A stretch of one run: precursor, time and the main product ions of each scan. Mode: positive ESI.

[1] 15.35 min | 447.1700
141.0739:12 177.0239:4 215.0940:12 223.0340:10 241.2149:6 258.9984:14 271.1839:17 279.1141:23 289.1865:14 307.2535:5 335.1279:100 391.1281:95 429.3905:5 431.1184:16

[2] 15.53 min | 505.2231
362.4045:6 363.3147:5 364.3081:13 442.5292:5 444.3515:4 445.3612:19 446.2899:6 460.3292:5 485.3983:7 486.4170:6 487.3932:84 488.4101:100 489.2191:3

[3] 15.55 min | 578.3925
184.0327:14 378.3544:12 497.2419:13 502.3975:12 504.2450:15 506.9458:9 515.3707:25 519.3560:16 520.3788:100 533.3816:49 560.4728:51 561.3017:15 569.4248:9 570.0821:10

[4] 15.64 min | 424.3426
189.1538:21 230.2514:70 245.2422:83 255.1160:24 263.2302:58 269.1969:34 283.1459:45 309.2192:32 361.1830:51 365.2108:30 366.3169:26 379.1197:84 406.2528:91 407.2612:100

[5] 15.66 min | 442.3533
145.0907:4 221.2219:4 239.2798:7 242.1472:4 271.1201:23 315.1617:5 316.1495:11 379.3382:13 383.2883:9 397.2387:100 397.8512:5 424.3127:12 425.3164:4

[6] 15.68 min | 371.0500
128.9915:24 146.9687:23 194.9489:29 241.1462:23 259.1120:75 268.3133:8 295.0092:10 311.0842:10 326.1549:7 328.9361:100 329.9391:5 353.0993:29 354.1143:6 355.0420:56

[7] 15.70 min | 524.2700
339.2813:9 401.3507:4 463.1995:100 464.2803:11 479.4282:4 481.2274:92 482.2287:9 505.4700:6 506.2991:41 507.3368:4

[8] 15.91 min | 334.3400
119.0857:69 120.0890:82 121.0923:21 212.2373:7 213.2406:19 214.2438:11 215.2565:3 334.3383:100

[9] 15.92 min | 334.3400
119.0236:80 120.0226:84 121.0523:19 212.1483:34 213.1180:100 214.1534:80 215.2419:34 216.1913:15 316.2198:3

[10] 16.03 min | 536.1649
104.1071:5 149.0449:58 167.0555:13 184.0733:19 221.0843:13 223.0636:11 239.0947:6 281.0513:77 299.0620:100 326.9661:7 341.0183:11 344.9764:26 359.0287:15 415.0370:38

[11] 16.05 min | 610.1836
149.0450:17 167.0556:3 184.0733:24 221.0843:26 239.0950:14 266.9991:5 281.0513:15 285.0099:32 299.0620:19 344.9764:5 355.0700:100 400.9846:11 415.0373:10 418.9950:7

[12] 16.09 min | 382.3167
103.0309:100 175.0106:48 319.2302:4 337.3280:27 338.2389:6 340.2523:3 346.3202:5 364.3083:36 365.2438:14

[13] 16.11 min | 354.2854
103.0495:100 175.0269:71 309.2901:7 336.2474:11 337.2385:35

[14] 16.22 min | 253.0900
111.1496:7 137.0221:5 168.9972:6 177.0089:4 181.1806:5 193.0591:5 195.0634:26 197.1753:10 207.2169:11 211.0234:59 217.1962:20 225.1438:12 235.1208:100 236.0637:7

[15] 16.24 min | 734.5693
184.0028:100 485.2722:5 549.5389:23 671.4442:9 716.5552:11 717.5997:8

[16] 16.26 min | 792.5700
605.6487:11 606.6858:22 607.6290:100 608.2856:4 651.6104:9 774.6212:4

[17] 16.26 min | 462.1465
99.8899:25 100.1123:100 110.0796:25 111.9694:19 149.0236:21 214.9524:20 215.8177:21 315.0400:22 326.3683:21 341.0179:49 341.3061:31 359.0297:75 458.6983:23

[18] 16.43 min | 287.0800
143.0362:5 169.1138:4 177.0223:100 224.9352:4 226.0096:4 227.0711:11 231.1878:7 242.1118:4 244.2692:4 245.1236:6 246.1349:4 255.1010:11 269.0980:32 270.2164:19

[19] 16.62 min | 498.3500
104.1072:4 184.0733:100 185.0770:40 186.0778:32 480.3360:4

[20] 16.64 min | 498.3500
184.0267:73 185.0178:35 186.0214:26 435.3051:6 443.1570:7 453.3953:7 478.3417:3 480.3644:100 481.2774:5

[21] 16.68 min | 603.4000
518.2801:37 545.3347:100 558.1451:3 585.2321:7 586.1771:4

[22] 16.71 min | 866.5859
249.0462:5 291.1236:10 335.3626:5 425.2485:4 582.2561:4 681.6124:100 779.4541:16 821.5516:17 848.6334:8

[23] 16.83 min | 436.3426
98.9843:100 100.1123:74 149.0234:32 170.1418:9 210.9500:16 264.2685:91 282.2796:40 337.9236:10 418.2725:20

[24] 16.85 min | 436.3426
282.2904:4 307.1144:22 373.2114:4 391.1990:100 418.2723:27 419.3396:5

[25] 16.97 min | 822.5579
235.1148:9 247.2023:12 249.1514:24 291.2225:41 293.1805:10 299.2573:11 317.2251:12 335.2202:18 425.3257:9 637.5933:100 651.4567:9 735.5220:8 777.5371:38 804.4609:28

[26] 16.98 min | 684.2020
149.0451:31 184.0733:9 221.0845:34 223.0629:8 225.0433:36 239.0951:18 281.0522:13 285.0102:24 299.0620:16 341.0183:70 355.0703:58 359.0291:100 400.9845:11 429.0895:27

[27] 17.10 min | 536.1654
147.0657:5 149.0449:71 167.0555:15 221.0843:13 223.0635:8 225.0430:9 239.0945:6 281.0513:78 299.0620:100 326.9658:10 341.0180:8 344.9765:35 359.0287:12 415.0368:15

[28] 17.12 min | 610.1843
149.0450:16 184.0733:13 221.0842:29 239.0948:11 266.9992:4 281.0513:14 285.0099:28 299.0621:21 344.9758:4 355.0700:100 400.9854:12 415.0368:10 418.9958:6

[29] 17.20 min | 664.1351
184.0224:23 479.4503:16 518.3179:13 520.4024:10 566.5564:12 604.2234:12 607.3473:15 608.4600:61 618.6877:24 619.4979:23 621.3661:50 645.5119:19 646.4118:100 647.4334:45

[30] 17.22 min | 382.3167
103.0458:100 175.0211:64 223.1594:3 309.0316:4 312.0351:4 337.2079:29 340.2743:6 364.2164:24 365.2508:15

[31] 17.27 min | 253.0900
125.0970:4 137.1535:4 165.1876:5 169.0598:8 175.0884:7 176.9397:5 193.0622:21 195.0346:31 197.1898:6 207.2229:8 211.0210:64 217.1429:23 235.1783:100 236.1636:6

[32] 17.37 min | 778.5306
205.0899:22 247.1496:14 249.0296:99 255.1147:12 291.1984:100 293.1227:23 319.2796:13 335.2462:54 593.4962:74 607.3396:33 673.5951:21 733.5608:86 760.4320:62 761.3362:19

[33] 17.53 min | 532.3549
319.1093:16 375.1723:100 391.2828:4 431.2350:22

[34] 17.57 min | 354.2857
103.0525:100 175.0821:74 309.2522:5 336.3439:9 337.2424:40

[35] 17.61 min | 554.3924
284.0044:3 413.2920:19 491.4174:5 496.3535:100 497.2846:4 509.3976:12 536.3640:7 537.4205:4

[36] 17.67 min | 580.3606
184.0294:100 324.0631:3 434.1650:3 522.3857:3 524.0753:3 550.0918:21 562.3666:12

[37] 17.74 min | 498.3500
104.1072:52 105.1105:15 184.0734:100 185.0770:41 186.0779:32 315.2809:3 480.3365:11 498.3463:20

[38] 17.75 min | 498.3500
104.0693:8 105.0626:3 184.0170:24 184.9653:11 185.9995:6 478.3981:4 479.3568:41 480.3400:100

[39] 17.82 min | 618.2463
225.9489:16 305.9762:5 475.2279:4 478.3810:15 574.4510:100 575.4156:4 600.4205:13 601.4378:11

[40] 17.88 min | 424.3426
230.2001:4 245.1386:8 263.2217:17 270.2947:4 365.2270:100 366.2454:4 379.2200:10 406.2780:16 407.3431:29

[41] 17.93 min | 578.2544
250.0105:4 268.0433:3 294.0703:3 321.9416:50 324.0761:4 437.4217:7 488.3427:13 501.2584:3 518.4216:9 560.2283:100 561.4962:3 569.8327:5

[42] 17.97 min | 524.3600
184.0270:100 184.9866:22 186.0073:14 339.3073:6 478.4624:5 479.3978:4 496.4079:5 505.3716:18 506.3804:73 507.4325:3

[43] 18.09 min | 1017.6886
104.1071:19 184.0733:100 496.3388:23 522.3550:6

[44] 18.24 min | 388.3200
100.1124:11 121.0069:3 123.0810:5 153.0906:4 157.0267:5 160.0300:6 189.0161:5 212.9651:4 269.2480:6 316.9509:3 326.1103:4 343.1890:100 354.8981:4 388.3219:11

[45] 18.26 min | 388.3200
163.0284:6 267.2913:6 285.2571:4 307.2261:6 309.1802:5 325.1555:60 328.1998:9 329.2893:5 330.2908:5 343.1775:100 347.2417:8 370.2784:21 371.2479:28 388.3199:6

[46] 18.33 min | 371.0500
116.9681:15 195.0360:100 268.9498:9 310.9971:10 329.0076:11 330.1940:4 353.0439:4 371.0547:6

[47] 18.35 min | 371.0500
128.9711:4 146.9793:5 194.9519:10 241.0532:7 259.1023:20 294.9618:6 311.2090:16 325.0673:3 326.2057:3 328.9860:37 330.1585:100 353.0851:13 355.0720:7

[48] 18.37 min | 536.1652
147.0657:4 149.0449:58 167.0554:13 221.0844:12 223.0636:9 225.0429:4 239.0949:5 281.0514:84 299.0620:100 326.9657:7 341.0179:11 344.9765:24 359.0290:15 415.0370:46

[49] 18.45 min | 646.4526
161.0589:15 184.1196:18 209.1357:25 249.1280:36 291.2439:71 293.2729:21 335.2400:53 475.2740:83 583.3380:91 588.4851:16 601.3508:100 602.4435:28 628.3875:56 629.4364:36

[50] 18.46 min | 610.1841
149.0448:16 167.0553:3 184.0732:24 221.0841:28 239.0947:13 266.9990:5 281.0512:16 285.0096:30 299.0619:19 344.9761:5 355.0698:100 400.9846:11 415.0368:9 418.9950:6

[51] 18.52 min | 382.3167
103.0645:100 173.1616:3 175.0684:55 268.1822:3 283.2942:4 323.3729:4 334.3387:3 337.0829:26 338.0340:5 346.2989:7 347.1672:5 352.2061:3 364.3428:30 365.3493:13

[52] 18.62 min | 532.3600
100.1121:3 319.1097:17 375.1726:100 391.3127:6 431.2348:19

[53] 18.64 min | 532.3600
389.2191:7 390.3024:8 391.2891:37 431.1709:20 487.2964:100 514.3598:8 515.3804:4

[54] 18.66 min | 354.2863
103.0198:100 175.0744:68 267.0465:4 309.2270:6 336.2463:12 337.2289:30

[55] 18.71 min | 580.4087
184.0371:100 364.2805:5 439.3558:18 466.2281:4 482.4749:5 517.2778:9 520.4750:7 522.4502:74 523.6257:7 524.3688:31 535.3179:41 544.2689:5 562.4253:36 563.4214:5

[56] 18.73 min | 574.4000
165.0296:8 205.0739:6 209.1195:8 249.1128:20 253.1039:9 291.2067:38 293.1378:9 335.2071:15 389.3833:8 431.2361:96 529.3707:7 556.3916:25 557.4034:100 574.4009:7

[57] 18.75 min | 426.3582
241.1360:8 247.2467:10 255.0823:14 265.1992:23 269.1140:17 283.1974:22 297.2130:17 311.1823:20 363.2508:7 366.3394:8 367.2776:100 381.3227:80 408.2175:13 409.2167:10

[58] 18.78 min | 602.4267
165.1093:12 209.1643:11 249.1553:25 291.2429:34 335.2963:14 365.4236:9 431.2326:66 461.4091:13 521.4832:11 539.4658:14 544.3650:100 557.4150:64 584.4335:41 585.5034:12

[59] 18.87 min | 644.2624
104.1072:42 146.9821:4 185.0982:100 206.0553:5 226.0143:39 288.9778:19 289.9862:4 305.9810:33 346.0118:5 483.2484:16 504.3455:26 600.4194:15 626.2532:6 644.2634:27

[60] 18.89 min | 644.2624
225.9743:10 305.8835:5 504.4243:11 581.2544:3 585.4473:5 599.5942:5 600.5117:100 608.4575:3 626.2775:75 627.3337:13

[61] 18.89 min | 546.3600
104.1071:58 105.1105:6 110.0602:3 146.9818:5 184.0733:100 339.2895:3 486.2675:9 487.2698:38 528.3464:6 546.3523:5

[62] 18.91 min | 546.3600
184.0097:23 339.3555:6 361.3824:5 441.3379:4 465.4330:4 483.2501:7 486.4027:10 487.3418:24 501.2925:15 528.4003:100 529.3931:25

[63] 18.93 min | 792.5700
605.5861:12 606.5853:17 607.5972:100 651.5089:6 774.5063:5

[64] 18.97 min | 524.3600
184.0268:34 185.0273:12 186.0202:5 504.4383:4 505.3786:100 506.3431:79 507.1372:5

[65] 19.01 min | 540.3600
104.1071:86 184.0733:100 258.1102:4 522.3549:15 540.3660:75

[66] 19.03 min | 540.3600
184.0409:15 477.3947:7 495.2927:9 507.1918:4 522.4388:100 523.3938:25

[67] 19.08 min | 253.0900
140.9997:3 147.1012:4 151.0884:5 168.9797:7 174.8784:6 193.0748:13 194.9555:24 197.1363:5 207.1797:13 210.9422:49 217.1645:16 225.1962:4 235.1220:100 236.0560:4

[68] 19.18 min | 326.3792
163.1846:8 175.0439:10 207.0564:4 238.1237:6 251.0556:100 252.0289:7 266.1285:6 267.2614:23 268.1781:6 281.1884:19 284.2479:11 285.2323:27 308.3729:32 309.3389:22

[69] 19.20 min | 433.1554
215.0898:11 223.0082:7 245.0101:10 271.1745:12 279.0661:30 320.9905:35 322.8907:5 335.1456:100 377.0613:100 433.1594:26

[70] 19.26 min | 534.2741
244.9982:3 271.2064:4 279.1150:11 321.0289:8 335.1768:15 377.0917:35 433.1541:100

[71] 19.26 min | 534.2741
433.1212:100 478.1570:38 489.1720:14

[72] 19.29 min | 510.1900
149.0299:6 167.0127:5 184.0989:6 223.0556:6 225.0973:6 297.1589:5 299.0886:10 371.1078:5 372.1604:6 373.1007:29 447.1523:66 464.0052:13 465.0668:100 492.4266:12

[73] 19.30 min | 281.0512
111.1135:3 123.1492:5 137.1715:3 151.1639:4 179.1991:3 197.1051:4 223.1776:4 239.1061:7 245.2246:32 246.2537:11 263.2316:100 264.2035:23

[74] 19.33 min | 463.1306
197.0851:6 297.1662:5 309.2623:6 403.2914:8 407.2467:4 418.3965:5 419.4157:11 420.2774:15 427.4984:4 444.4373:16 445.4297:53 446.1525:100 447.0706:4

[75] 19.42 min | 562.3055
364.3409:33 421.4142:43 433.2508:31 481.4431:19 499.3593:46 502.3818:23 503.3636:100 504.4318:40 506.3692:34 507.2699:21 517.4183:62 526.3300:25 544.3612:79 545.4118:32

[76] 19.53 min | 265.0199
109.1404:7 123.0867:13 137.1056:11 167.0402:8 205.2032:10 207.1543:8 209.1804:6 219.1278:7 223.1025:19 229.1118:12 229.9514:7 246.2007:8 247.1478:100 248.0878:7

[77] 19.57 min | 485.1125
339.2656:9 395.4100:15 411.2678:13 421.2606:41 422.3589:45 425.0143:25 426.3332:12 427.3983:21 439.3262:41 440.3765:90 441.3791:8 466.3535:23 467.3457:100 468.3181:63

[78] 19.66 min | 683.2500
95.0855:4 116.9681:37 129.8704:4 135.9306:3 184.0723:8 195.0359:100 227.9718:3 320.3756:3 484.0842:3 493.9661:4 538.2434:4 640.3161:4

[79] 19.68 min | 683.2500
194.9841:100 429.1403:19 497.3534:7 498.4989:11 585.4868:6 601.5797:6 607.6101:8 623.5533:9 624.6426:10 625.5719:11 627.2953:16 638.4174:8 665.4186:24 674.3580:6

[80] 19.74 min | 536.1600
147.0658:4 149.0451:61 167.0557:11 173.0813:5 221.0845:12 223.0638:11 239.0949:6 281.0516:83 299.0623:100 326.9666:6 341.0185:12 344.9768:23 359.0292:17 415.0372:49

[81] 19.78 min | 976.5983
247.2018:6 291.1768:25 299.0586:100 327.2041:6 335.2662:11 343.0680:26 387.2024:9 431.1691:22 475.2695:8 563.2312:7 607.2583:7 833.4198:7 865.5134:6 959.5793:29

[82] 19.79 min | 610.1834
149.0450:21 184.0730:5 221.0843:35 225.0430:4 239.0953:16 266.9986:6 281.0515:18 285.0099:40 299.0618:22 344.9760:6 355.0701:100 400.9851:14 415.0371:10 418.9951:8

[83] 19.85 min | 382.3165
103.0465:100 175.0180:62 308.2414:4 319.2302:5 337.1921:29 340.3068:5 346.2221:6 364.2512:33 365.2693:8

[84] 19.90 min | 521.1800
104.1070:45 116.9610:5 182.9214:5 184.0732:100 185.0777:9 282.9133:5 309.2442:5 361.8092:4 361.8197:4 366.1591:5 391.9946:4 405.9359:5 506.0210:12

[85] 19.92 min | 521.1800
184.0619:26 195.0509:8 313.3298:12 446.4929:8 458.0401:11 461.1202:22 462.0762:10 475.2968:13 476.2512:31 485.4084:9 489.7138:8 502.3357:65 503.3661:100 504.3773:29

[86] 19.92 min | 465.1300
113.0962:28 122.0693:15 213.0528:100 259.0128:88 259.0425:13 331.1310:78 348.0206:16 377.0928:24 387.1955:28 433.1554:36

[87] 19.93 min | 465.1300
113.0734:11 213.0449:27 259.0049:73 387.2170:21 401.3585:9 402.3660:10 406.4441:13 407.3628:16 409.0198:73 420.3889:100 433.1741:67 446.3163:32 447.3074:93 448.1446:82

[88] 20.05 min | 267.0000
123.1597:11 155.0244:5 169.1132:14 191.1609:4 193.0890:9 207.1386:10 209.0614:16 211.1013:43 221.2130:10 224.9699:6 231.1902:23 239.1929:12 248.1964:6 249.1350:100

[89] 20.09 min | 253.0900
141.1575:6 151.0838:5 165.1180:4 169.0191:6 179.1146:4 193.1704:11 194.9689:32 195.9235:4 197.1295:10 207.2515:10 210.9782:69 217.1252:22 225.2422:6 235.1483:100

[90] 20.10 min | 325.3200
95.0855:77 109.1014:100 123.1177:86 134.0158:49 137.1329:57 151.1489:66 163.1477:48 224.2192:50 241.8467:50 252.9189:54 267.1234:46 267.1570:47 307.2593:77 309.9647:60

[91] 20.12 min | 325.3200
109.0089:6 151.1530:9 179.1270:7 193.1285:10 251.2082:7 265.1154:15 267.2379:12 269.2056:16 279.1696:12 280.1873:19 284.1047:7 289.2264:13 307.1942:100 308.2528:18

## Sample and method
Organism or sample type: Mus musculus
Mass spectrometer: LTQ Orbitrap Velos
Study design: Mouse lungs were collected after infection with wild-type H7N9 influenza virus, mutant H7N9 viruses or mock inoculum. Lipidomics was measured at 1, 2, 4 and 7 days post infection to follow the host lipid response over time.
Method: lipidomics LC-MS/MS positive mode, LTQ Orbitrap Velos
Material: lung
Time: 2 days
Study: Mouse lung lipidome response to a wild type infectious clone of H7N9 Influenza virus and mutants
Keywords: omics, lipidomics, H7N9
